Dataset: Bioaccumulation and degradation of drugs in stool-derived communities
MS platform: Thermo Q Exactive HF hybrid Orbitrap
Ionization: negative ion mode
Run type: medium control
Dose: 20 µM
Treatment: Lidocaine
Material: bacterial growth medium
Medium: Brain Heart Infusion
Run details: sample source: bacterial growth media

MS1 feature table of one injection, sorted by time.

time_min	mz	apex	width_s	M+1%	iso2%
0.42	214.087	1.1e6	1	-	-
0.42	198.150	7.1e5	1	-	-
0.42	166.087	5.7e5	1	-	-
0.42	118.029	4.7e5	2	-	-
0.42	367.231	4.7e5	2	-	-
0.42	309.171	4.5e5	1	-	-
0.42	206.082	2.6e5	2	-	-
0.42	319.039	2.3e5	3	-	-
0.42	204.066	1.4e6	2	-	-
0.42	149.024	1.3e6	2	-	-
0.42	164.035	1.2e6	2	-	-
0.42	172.040	1.1e6	2	-	-
0.42	123.008	1.0e6	2	-	-
0.42	209.004	8.1e5	2	-	-
0.42	459.280	7.7e5	2	-	-
0.42	241.010	7.3e5	2	-	-
0.42	223.020	7.3e5	2	-	-
0.42	214.108	7.0e5	1	-	-
0.42	299.161	6.5e5	2	-	-
0.42	184.134	6.4e5	2	-	-
0.42	276.124	6.3e5	2	-	-
0.42	313.177	6.3e5	2	-	-
0.42	135.044	6.0e5	2	-	-
0.42	191.013	6.0e5	2	-	-
0.42	172.080	5.8e5	1	-	-
0.42	109.029	4.9e5	2	-	-
0.42	255.026	4.9e5	2	-	-
0.42	155.874	4.7e5	2	-	-
0.42	173.093	4.4e5	2	-	-
0.42	273.017	4.4e5	3	-	-
0.42	205.029	4.2e5	2	-	-
0.42	214.145	4.1e5	2	-	-
0.42	237.036	3.1e5	2	-	-
0.42	141.016	2.9e5	2	-	-
0.42	157.871	2.6e5	2	-	-
0.42	226.995	2.6e5	3	-	-
0.42	251.015	2.6e5	3	-	-
0.42	271.021	2.5e5	3	-	-
0.42	207.008	2.4e5	3	-	-
0.42	333.018	2.3e5	3	-	-
0.42	305.023	2.3e5	5	-	-
0.42	283.021	2.2e5	3	-	-
0.42	315.028	2.2e5	3	-	-
0.42	311.169	2.1e5	4	-	-
0.42	287.032	2.0e5	4	-	-
0.42	299.016	2.0e5	3	-	-
0.42	289.012	1.9e5	6	-	-
0.42	171.007	1.8e5	2	-	-
0.42	257.006	1.8e5	2	-	-
0.42	236.999	1.7e5	3	-	-
0.42	204.993	1.6e5	3	-	-
0.42	240.124	1.5e5	9	-	-
0.42	152.996	1.5e5	3	-	-
0.42	224.999	1.4e5	10	-	-
0.42	269.140	1.4e5	2	-	-
0.42	365.024	1.3e5	5	-	-
0.42	355.020	1.3e5	6	-	-
0.43	144.991	1.3e6	2	-	-
0.43	186.040	1.2e6	2	-	-
0.43	235.926	1.1e6	2	-	-
0.43	217.018	9.6e5	2	-	-
0.43	249.153	9.5e5	2	-	-
0.43	174.056	9.3e5	2	-	-
0.43	277.184	9.2e5	2	-	-
0.43	153.022	9.1e5	2	-	-
0.43	176.998	9.1e5	2	-	-
0.43	79.956	8.9e5	2	-	-
0.43	181.050	8.6e5	2	-	-
0.43	215.038	8.3e5	2	-	-
0.43	226.018	7.6e5	2	-	-
0.43	135.970	7.4e5	3	-	-
0.43	428.186	7.3e5	2	20	-
0.43	224.935	7.2e5	2	-	-
0.43	191.019	7.1e5	2	-	-
0.43	172.991	6.7e5	2	-	-
0.43	153.019	6.5e5	2	-	-
0.43	291.200	6.3e5	2	15	-
0.43	201.022	6.3e5	2	-	-
0.43	249.985	5.8e5	2	-	-
0.43	128.996	5.7e5	2	-	-
0.43	190.897	5.4e5	3	-	-
0.43	92.995	5.3e5	2	-	-
0.43	179.035	5.0e5	2	-	-
0.43	354.240	4.9e5	2	-	-
0.43	305.216	4.6e5	2	-	-
0.43	266.964	4.3e5	1	-	-
0.43	159.924	4.1e5	2	-	-
0.43	329.234	4.0e5	2	-	-
0.43	230.946	3.5e5	2	-	-
0.43	96.969	3.0e5	2	-	-
0.43	165.019	3.0e5	3	-	-
0.43	239.015	2.9e5	2	-	-
0.43	230.013	2.9e5	2	-	-
0.43	132.029	2.8e5	8	-	-
0.43	188.071	2.6e5	4	-	-
0.43	173.022	2.6e5	2	-	-
0.43	253.031	2.5e5	2	-	-
0.43	188.002	2.5e5	2	-	-
0.43	221.024	2.4e5	2	-	-
0.43	259.192	2.3e5	2	-	-
0.43	331.023	2.3e5	3	-	-
0.43	293.049	2.3e5	2	-	-
0.43	281.026	2.2e5	2	-	-
0.43	301.012	2.2e5	5	-	-
0.43	219.009	2.2e5	3	-	-
0.43	182.007	2.1e5	1	-	-
0.43	175.002	2.1e5	2	-	-
0.43	269.006	2.0e5	3	-	-
0.43	313.032	2.0e5	2	-	-
0.43	349.013	1.9e5	2	-	-
0.43	303.028	1.8e5	3	-	-
0.43	263.083	1.7e5	2	-	-
0.43	237.125	1.7e5	1	-	-
0.43	321.018	1.7e5	6	-	-
0.43	319.003	1.7e5	3	-	-
0.43	235.003	1.7e5	3	-	-
0.43	363.029	1.6e5	3	-	-
0.43	248.960	1.6e5	2	-	-
0.43	267.010	1.5e5	3	-	-
0.43	317.007	1.5e5	3	-	-
0.43	413.026	1.5e5	2	-	-
0.43	157.011	1.5e5	3	-	-
0.43	265.120	1.5e5	2	-	-
0.43	135.006	1.4e5	3	-	-
0.43	319.022	1.4e5	3	-	-
0.43	233.024	1.4e5	2	-	-
0.44	183.848	1.1e6	2	-	-
0.44	185.845	6.2e5	2	-	-
0.44	299.919	3.6e5	3	-	-
0.44	239.997	3.5e5	2	-	-
0.44	336.859	3.2e5	7	-	-
0.44	167.046	2.6e5	2	-	-
0.44	212.002	2.6e5	3	-	-
0.44	96.959	2.4e5	22	-	-
0.44	252.948	2.4e5	3	-	-
0.44	382.199	2.2e5	2	-	-
0.44	247.120	1.9e5	2	-	-
0.44	165.066	1.7e5	5	-	-
0.44	214.049	1.7e5	4	-	-
0.44	142.996	1.5e5	3	-	-
0.44	189.931	1.3e5	9	-	-
0.44	181.098	1.5e6	6	-	-
0.44	128.948	9.9e5	2	-	-
0.44	213.070	7.9e5	6	-	-
0.44	175.061	6.6e5	3	-	-
0.44	232.931	4.3e5	8	-	-
0.44	173.926	3.2e5	4	-	-
0.44	137.035	2.1e5	8	-	-
0.44	139.006	1.9e5	2	-	-
0.44	119.975	1.7e5	2	-	-
0.44	437.291	1.4e5	2	-	-
0.45	187.861	9.8e5	3	-	-
0.45	189.858	5.8e5	3	-	-
0.45	130.943	5.8e5	3	-	-
0.45	255.822	3.5e5	3	-	-
0.45	257.819	3.4e5	3	-	-
0.45	151.051	2.8e5	6	-	-
0.45	180.899	2.8e5	4	-	-
0.45	199.108	2.1e5	5	-	-
0.45	248.922	1.9e5	3	-	-
0.45	233.930	1.6e5	13	-	-
0.45	292.107	1.5e5	4	-	-
0.45	277.062	1.4e5	3	-	-
0.45	141.867	1.4e5	2	-	-
0.45	129.936	1.3e5	3	-	-
0.46	160.841	1.5e6	3	-	-
0.46	162.839	1.4e6	3	-	-
0.46	242.013	6.3e5	3	-	-
0.46	164.836	4.4e5	3	-	-
0.46	129.019	3.4e5	3	-	-
0.46	146.965	3.3e5	3	-	-
0.46	170.870	1.6e5	5	-	-
0.46	214.880	1.5e5	2	-	-
0.46	134.864	1.5e5	9	-	-
0.46	261.078	1.5e5	2	-	-
0.46	129.975	1.4e5	3	-	-
0.47	94.994	1.1e6	6	-	-
0.47	167.931	3.2e5	3	-	-
0.47	102.956	1.9e5	3	-	-
0.47	128.959	1.9e5	4	-	-
0.47	359.088	1.3e5	2	-	-
0.47	231.089	1.4e6	4	14	-
0.47	116.928	1.3e6	6	-	-
0.47	222.113	6.4e5	2	-	-
0.47	189.040	5.9e5	4	-	-
0.47	115.003	4.0e5	2	-	-
0.47	215.033	3.7e5	4	-	-
0.47	198.150	3.4e5	2	-	-
0.47	421.187	3.2e5	2	-	-
0.47	256.192	3.1e5	2	-	-
0.47	140.985	3.1e5	3	-	-
0.47	229.937	2.7e5	12	-	-
0.47	225.061	2.5e5	11	-	-
0.47	240.911	2.3e5	3	-	-
0.47	204.028	2.0e5	4	-	-
0.47	377.086	1.8e5	6	-	-
0.47	187.097	1.6e5	2	-	-
0.47	210.113	1.6e5	5	-	-
0.47	119.946	1.6e5	3	-	-
0.47	221.903	1.5e5	7	-	-
0.47	117.928	1.4e5	6	-	-
0.47	291.106	1.4e5	3	-	-
0.48	255.129	1.3e6	3	17	5
0.48	208.098	1.2e6	2	15	-
0.48	173.081	1.1e6	2	-	-
0.48	172.080	1.1e6	2	-	-
0.48	184.134	1.0e6	2	-	-
0.48	194.082	4.2e5	3	-	-
0.48	198.059	3.1e5	2	-	-
0.48	152.071	2.5e5	2	-	-
0.48	150.989	2.4e5	2	-	-
0.48	171.066	1.8e5	3	-	-
0.48	129.038	1.7e5	20	-	-
0.48	274.109	1.7e5	2	-	-
0.49	159.102	1.3e6	3	8	-
0.49	138.055	1.2e6	3	-	-
0.49	313.177	1.1e6	2	19	-
0.49	228.160	8.8e5	2	-	-
0.49	276.124	8.5e5	2	-	-
0.49	260.096	5.6e5	3	-	-
0.49	112.040	4.3e5	2	-	-
0.49	170.118	4.2e5	2	-	-
0.49	262.109	4.0e5	2	-	-
0.49	158.064	3.4e5	2	-	-
0.49	256.098	3.3e5	3	-	-
0.49	194.045	2.3e5	9	-	-
0.49	369.167	2.1e5	2	-	-
0.49	268.080	1.0e6	3	-	-
0.49	226.108	8.6e5	3	-	-
0.49	115.039	6.1e5	3	-	-
0.49	300.018	3.4e5	3	-	-
0.49	182.118	3.3e5	3	-	-
0.49	500.262	2.7e5	2	-	-
0.49	325.966	2.5e5	3	-	-
0.49	285.071	2.5e5	3	-	-
0.49	258.052	2.3e5	3	-	-
0.49	206.064	2.3e5	2	-	-
0.49	380.157	2.3e5	3	-	-
0.49	169.050	2.0e5	3	-	-
0.49	415.246	1.9e5	2	-	-
0.49	325.176	1.8e5	2	-	-
0.49	306.036	1.8e5	2	-	-
0.49	327.963	1.6e5	2	-	-
0.49	201.090	1.4e5	2	-	-
0.49	456.229	1.4e5	2	-	-
0.50	299.161	1.5e6	3	15	-
0.50	214.145	1.2e6	3	10	-
0.50	401.193	7.7e5	3	22	-
0.50	341.021	6.2e5	3	22	-
0.50	283.076	5.1e5	3	-	-
0.50	128.107	4.1e5	3	-	-
0.50	423.175	2.7e5	3	-	-
0.50	154.050	2.7e5	6	-	-
0.50	242.082	2.6e5	3	-	-
0.50	353.101	2.1e5	3	-	-
0.50	157.086	1.9e5	2	-	-
0.50	233.043	1.8e5	3	-	-
0.50	249.018	1.7e5	7	-	-
0.50	295.015	1.6e5	2	-	-
0.50	435.177	1.4e5	3	-	-
0.50	336.068	1.4e5	2	-	-
0.50	252.124	1.3e5	5	-	-
0.51	239.140	1.2e6	4	13	-
0.51	157.106	8.2e5	3	-	-
0.51	145.086	5.5e5	3	-	-
0.51	212.093	4.8e5	5	-	-
0.51	244.098	4.8e5	5	-	-
0.51	130.032	3.1e5	4	-	-
0.51	248.093	2.8e5	3	-	-
0.51	168.102	2.6e5	5	-	-
0.51	347.161	2.0e5	3	-	-
0.51	237.124	1.9e5	5	-	-
0.51	125.060	1.6e5	3	-	-
0.51	165.075	1.4e5	11	-	-
0.51	310.986	1.4e5	3	-	-
0.51	401.230	9.6e5	2	16	-
0.51	285.146	9.5e5	6	16	-
0.51	187.080	9.4e5	5	-	-
0.51	162.055	9.0e5	8	-	-
0.51	262.145	7.3e5	3	20	-
0.51	156.012	7.2e5	3	-	-
0.51	153.022	5.4e5	2	-	-
0.51	268.117	3.0e5	3	-	-
0.51	387.214	2.9e5	3	-	-
0.51	314.123	2.5e5	2	-	-
0.51	332.135	2.5e5	3	-	-
0.51	248.129	2.5e5	3	-	-
0.51	387.178	2.5e5	3	-	-
0.51	435.214	2.3e5	2	-	-
0.51	236.105	2.2e5	3	-	-
0.51	239.997	2.1e5	2	-	-
0.51	327.006	1.8e5	5	-	-
0.51	311.169	1.6e5	20	-	-
0.51	333.146	1.5e5	3	-	-
0.51	250.120	1.5e5	4	-	-
0.51	409.160	1.4e5	2	-	-
0.52	172.061	1.2e6	3	-	-
0.52	197.045	7.8e5	7	-	-
0.52	194.996	3.6e5	3	-	-
0.52	178.050	3.3e5	5	-	-
0.52	269.060	2.2e5	3	-	-
0.52	269.187	2.1e5	4	-	-
0.52	256.119	2.0e5	4	-	-
0.52	331.133	1.9e5	3	-	-
0.52	246.117	1.9e5	3	-	-
0.52	255.135	1.6e5	3	-	-
0.52	201.113	1.6e5	3	-	-
0.53	343.049	8.9e5	2	-	-
0.53	157.050	5.2e5	4	-	-
0.53	199.058	4.6e5	3	-	-
0.53	174.059	3.8e5	7	-	-
0.53	230.996	3.4e5	4	-	-
0.53	370.068	3.3e5	2	-	-
0.53	231.160	1.9e5	3	-	-
0.53	219.052	1.8e5	6	-	-
0.53	181.061	1.5e5	5	-	-
0.54	128.948	1.1e6	2	-	-
0.54	354.240	9.0e5	3	17	-
0.54	139.003	7.3e5	4	-	-
0.54	255.172	6.4e5	5	19	-
0.54	235.081	5.5e5	5	-	-
0.54	152.035	5.3e5	2	-	-
0.54	230.082	5.2e5	7	-	-
0.54	93.034	4.6e5	4	-	-
0.54	259.192	4.1e5	2	-	-
0.54	391.034	3.9e5	2	-	-
0.54	119.975	3.1e5	2	-	-
0.54	253.002	2.9e5	2	-	-
0.54	199.097	2.2e5	2	-	-
0.54	388.225	2.1e5	4	-	-
0.54	213.994	2.1e5	3	-	-
0.54	267.135	2.0e5	9	-	-
0.54	322.177	1.9e5	6	-	-
0.54	127.952	1.7e5	2	-	-
0.54	179.071	1.5e5	5	-	-
0.54	272.114	1.4e5	5	-	-
0.54	290.104	1.3e5	5	-	-
0.54	205.009	1.3e5	20	-	-
0.54	271.130	9.5e5	6	-	-
0.54	225.124	8.8e5	5	-	-
0.54	190.087	7.5e5	5	-	-
0.54	224.093	5.7e5	6	-	-
0.54	110.024	5.5e5	2	-	-
0.54	283.130	4.7e5	5	-	-
0.54	177.040	4.5e5	5	-	-
0.54	214.072	4.3e5	7	-	-
0.54	269.114	3.8e5	6	-	-
0.54	299.919	3.5e5	7	-	-
0.54	143.034	3.4e5	3	-	-
0.54	512.148	3.4e5	2	-	-
0.54	273.125	3.3e5	5	-	-
0.54	340.224	3.3e5	4	-	-
0.54	297.146	3.0e5	5	-	-
0.54	253.119	3.0e5	4	-	-
0.54	396.214	2.7e5	2	-	-
0.54	232.101	2.7e5	4	-	-
0.54	209.004	2.7e5	23	-	-
0.54	254.103	2.6e5	6	-	-
0.54	241.156	2.5e5	7	-	-
0.54	292.119	2.3e5	5	-	-
0.54	272.000	2.2e5	3	-	-
0.54	123.056	2.1e5	2	-	-
0.54	182.046	2.0e5	2	-	-
0.54	355.092	2.0e5	2	-	-
0.54	289.156	1.9e5	7	-	-
0.54	219.089	1.9e5	6	-	-
0.54	302.140	1.8e5	5	-	-
0.54	242.103	1.8e5	8	-	-
0.54	99.925	1.8e5	9	-	-
0.54	157.067	1.7e5	3	-	-
0.54	202.929	1.7e5	4	-	-
0.54	464.163	1.7e5	2	-	-
0.54	323.014	1.6e5	15	-	-
0.54	196.098	1.6e5	7	-	-
0.54	114.092	1.6e5	5	-	-
0.54	203.073	1.5e5	2	-	-
0.54	241.119	1.5e5	9	-	-
0.55	124.040	4.2e5	5	-	-
0.55	166.050	3.8e5	5	-	-
0.55	329.234	3.7e5	2	-	-
0.55	188.897	3.6e5	2	-	-
0.55	190.894	3.4e5	2	-	-
0.55	355.128	3.2e5	4	-	-
0.55	139.006	2.0e5	3	-	-
0.55	299.198	1.9e5	4	-	-
0.55	319.166	1.9e5	3	-	-
0.55	466.160	1.8e5	2	-	-
0.55	203.129	1.8e5	2	-	-
0.55	357.125	1.7e5	2	-	-
0.55	188.986	1.5e5	6	-	-
0.55	369.144	1.5e5	3	-	-
0.55	352.188	1.4e5	6	-	-
0.55	188.998	1.3e5	9	-	-
0.56	153.066	1.6e6	4	9	-
0.56	126.019	8.0e5	2	-	-
0.56	173.081	6.6e5	4	-	-
0.56	309.146	3.5e5	3	-	-
0.56	358.166	3.2e5	6	-	-
0.56	211.109	1.5e5	8	-	-
0.56	266.016	1.5e5	3	-	-
